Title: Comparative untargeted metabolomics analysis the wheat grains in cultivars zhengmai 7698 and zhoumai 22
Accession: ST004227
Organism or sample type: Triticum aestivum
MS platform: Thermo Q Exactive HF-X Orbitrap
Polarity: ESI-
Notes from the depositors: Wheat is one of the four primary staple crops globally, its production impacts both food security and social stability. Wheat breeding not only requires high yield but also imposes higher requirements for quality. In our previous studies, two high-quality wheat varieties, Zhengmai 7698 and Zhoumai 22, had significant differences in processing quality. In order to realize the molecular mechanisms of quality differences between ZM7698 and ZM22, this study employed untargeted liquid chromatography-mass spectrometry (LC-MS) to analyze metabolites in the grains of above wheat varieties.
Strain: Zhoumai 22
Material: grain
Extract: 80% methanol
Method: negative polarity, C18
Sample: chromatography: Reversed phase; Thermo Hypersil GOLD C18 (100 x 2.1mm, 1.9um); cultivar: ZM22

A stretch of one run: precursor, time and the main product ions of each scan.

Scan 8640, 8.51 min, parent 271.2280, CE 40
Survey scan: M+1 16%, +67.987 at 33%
Ion m/z|int
59.013|1
71.049|5
85.065|1
142.988|1
183.175|7
190.993|1
197.190|8
202.994|1
204.991|2
214.092|3
214.118|7
223.000|1
225.222|15
230.990|1
250.997|2
253.220|2
269.215|1
271.228|100

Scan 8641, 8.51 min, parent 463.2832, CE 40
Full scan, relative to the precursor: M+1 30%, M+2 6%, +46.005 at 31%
Ion m/z|int
78.959|1
100.954|1
102.948|1
122.036|3
146.940|2
174.957|1
190.931|3
301.001|3
340.889|1
377.288|1
419.301|2
421.274|3
423.009|1
463.283|100

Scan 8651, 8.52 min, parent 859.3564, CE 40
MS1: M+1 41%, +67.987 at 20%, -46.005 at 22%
Ion m/z|int
84.048|17
112.985|19
215.267|100
300.989|65
306.852|19
352.102|18

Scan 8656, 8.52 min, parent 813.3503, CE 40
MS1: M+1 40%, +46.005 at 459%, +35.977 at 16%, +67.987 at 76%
Ion m/z|int
116.947|16
123.097|15
144.914|19
266.850|16
300.974|100
301.016|40
341.018|18
710.630|40

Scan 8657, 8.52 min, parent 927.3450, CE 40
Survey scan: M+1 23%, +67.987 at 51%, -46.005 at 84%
Ion m/z|int
110.982|44
160.152|53
230.760|50
282.041|56
300.971|89
301.019|100
702.828|50
710.584|68

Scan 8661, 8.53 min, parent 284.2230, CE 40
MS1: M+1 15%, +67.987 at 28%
Ion m/z|int
74.024|92
240.235|7
284.223|100

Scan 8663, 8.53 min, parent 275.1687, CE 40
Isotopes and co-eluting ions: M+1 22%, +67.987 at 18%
Ion m/z|int
79.956|29
92.995|4
119.988|19
140.997|2
156.923|3
206.900|2
206.989|3
214.994|3
226.994|3
254.989|5
255.013|3
275.169|100

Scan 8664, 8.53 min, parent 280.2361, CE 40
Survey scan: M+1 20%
Ion m/z|int
96.960|4
115.838|2
145.908|2
280.236|100

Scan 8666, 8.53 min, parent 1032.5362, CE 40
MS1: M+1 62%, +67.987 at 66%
Ion m/z|int
112.985|43
167.801|27
209.867|33
214.774|100
255.759|33
275.123|32
296.360|30
300.973|67
301.012|57
537.266|39
682.699|35

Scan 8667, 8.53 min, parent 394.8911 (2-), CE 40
Ion m/z|int
59.760|10
62.510|29
71.262|9
72.797|10
102.948|73
112.986|14
125.944|10
146.938|91
174.607|10
174.958|13
183.009|11
190.928|100
200.285|9
206.537|11
258.919|25
300.996|83
314.990|15
354.999|12
375.005|16
424.833|11
710.260|19

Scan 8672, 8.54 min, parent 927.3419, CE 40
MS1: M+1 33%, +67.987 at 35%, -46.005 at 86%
Ion m/z|int
100.070|14
174.998|12
265.808|14
300.982|100
346.689|12
511.245|12
710.173|15
710.301|31

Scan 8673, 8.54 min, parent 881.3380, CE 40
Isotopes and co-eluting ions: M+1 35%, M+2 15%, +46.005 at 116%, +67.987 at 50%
Ion m/z|int
68.038|7
174.881|8
215.002|100
216.880|9
295.180|8
300.984|23

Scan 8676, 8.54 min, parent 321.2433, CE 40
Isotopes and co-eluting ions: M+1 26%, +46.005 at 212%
Ion m/z|int
113.097|5
174.957|7
240.992|9
252.991|9
260.999|6
272.997|6
280.987|10
301.012|10
319.231|5
321.244|100

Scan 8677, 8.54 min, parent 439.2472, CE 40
Ion m/z|int
66.047|6
135.046|9
159.034|6
166.925|7
218.097|8
300.975|38
301.016|15
371.260|99
371.308|7
395.307|7
439.242|100

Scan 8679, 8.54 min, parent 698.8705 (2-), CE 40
Ion m/z|int
103.577|38
125.926|31
221.671|34
221.694|67
221.715|45
239.201|65
249.079|32
256.887|38
274.521|33
279.233|97
295.968|33
300.975|100
301.029|27
381.938|34
397.133|67

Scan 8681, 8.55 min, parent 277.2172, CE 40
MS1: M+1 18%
Ion m/z|int
59.013|1
79.956|2
192.991|1
259.209|1
275.206|1
277.217|100

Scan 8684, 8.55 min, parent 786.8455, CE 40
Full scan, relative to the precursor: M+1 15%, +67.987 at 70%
Ion m/z|int
75.915|31
95.007|33
127.169|34
159.207|41
197.914|32
257.257|31
300.985|100

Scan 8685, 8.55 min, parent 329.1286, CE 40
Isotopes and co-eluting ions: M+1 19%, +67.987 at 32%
Ion m/z|int
70.102|2
90.933|4
118.967|9
132.822|2
146.923|3
146.962|8
160.976|10
172.978|3
192.930|4
199.172|6
240.992|5
268.986|4
288.991|4
297.106|7
299.117|19
300.995|15
301.133|11
308.997|5
313.100|5
329.129|100

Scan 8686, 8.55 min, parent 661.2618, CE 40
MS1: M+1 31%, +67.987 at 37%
Ion m/z|int
59.901|19
65.933|18
129.855|23
147.005|20
156.144|21
159.909|20
291.345|26
301.002|100

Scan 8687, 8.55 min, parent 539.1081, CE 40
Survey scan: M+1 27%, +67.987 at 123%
Ion m/z|int
112.984|100
119.958|11
123.160|10
143.141|11
180.974|13
199.173|42
248.963|20
267.163|40
291.808|11
300.961|18
301.003|67
335.148|12
335.222|13
440.479|10

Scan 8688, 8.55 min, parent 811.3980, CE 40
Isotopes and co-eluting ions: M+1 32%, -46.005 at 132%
Ion m/z|int
87.022|16
283.914|16
295.050|14
301.002|100
710.608|29

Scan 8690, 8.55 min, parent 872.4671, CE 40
Ion m/z|int
91.109|23
237.269|23
300.940|25
300.998|100
421.293|22
532.902|23

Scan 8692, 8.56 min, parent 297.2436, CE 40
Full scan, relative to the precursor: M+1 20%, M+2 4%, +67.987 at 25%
Ion m/z|int
92.927|1
102.956|1
132.982|1
143.072|2
149.010|1
160.977|2
172.997|1
183.013|1
214.972|2
214.998|4
228.968|1
228.992|2
240.113|1
248.998|1
253.257|1
256.988|2
276.995|2
279.235|1
297.244|100

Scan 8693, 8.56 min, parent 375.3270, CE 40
Ion m/z|int
81.033|2
102.956|38
112.984|9
170.944|4
216.019|11
238.931|7
300.981|2
314.987|2
333.316|7
334.992|2
354.983|2
375.328|100

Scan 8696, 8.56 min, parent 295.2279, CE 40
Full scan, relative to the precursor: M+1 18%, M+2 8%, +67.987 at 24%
Ion m/z|int
86.994|3
98.955|3
102.988|4
114.988|12
130.983|39
158.978|69
171.104|4
178.994|3
214.983|15
215.009|10
226.967|13
235.004|3
251.239|4
254.987|3
266.990|3
277.222|10
295.228|100

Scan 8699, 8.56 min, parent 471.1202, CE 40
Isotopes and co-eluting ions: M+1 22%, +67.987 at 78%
Ion m/z|int
66.942|5
84.042|6
112.985|100
159.023|7
161.108|6
180.974|12
199.170|37
200.202|7
267.158|47
300.985|18
335.225|12
441.273|6

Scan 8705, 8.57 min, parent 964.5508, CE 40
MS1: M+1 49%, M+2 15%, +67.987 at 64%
Ion m/z|int
112.985|28
151.921|15
154.030|14
217.964|100
300.988|26
819.065|17

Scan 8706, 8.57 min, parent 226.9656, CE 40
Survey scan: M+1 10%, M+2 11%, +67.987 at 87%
Ion m/z|int
86.994|6
92.995|4
102.987|13
114.987|17
130.983|80
142.992|13
158.978|100
163.000|6
178.994|7
181.074|6
206.987|12

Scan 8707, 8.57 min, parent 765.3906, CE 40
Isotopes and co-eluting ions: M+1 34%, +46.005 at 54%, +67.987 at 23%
Ion m/z|int
65.911|12
300.991|100
710.272|15
710.394|24

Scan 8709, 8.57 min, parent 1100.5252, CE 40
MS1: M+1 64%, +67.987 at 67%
Ion m/z|int
112.986|18
153.815|14
231.978|12
243.038|15
300.988|100
710.281|27
710.401|19
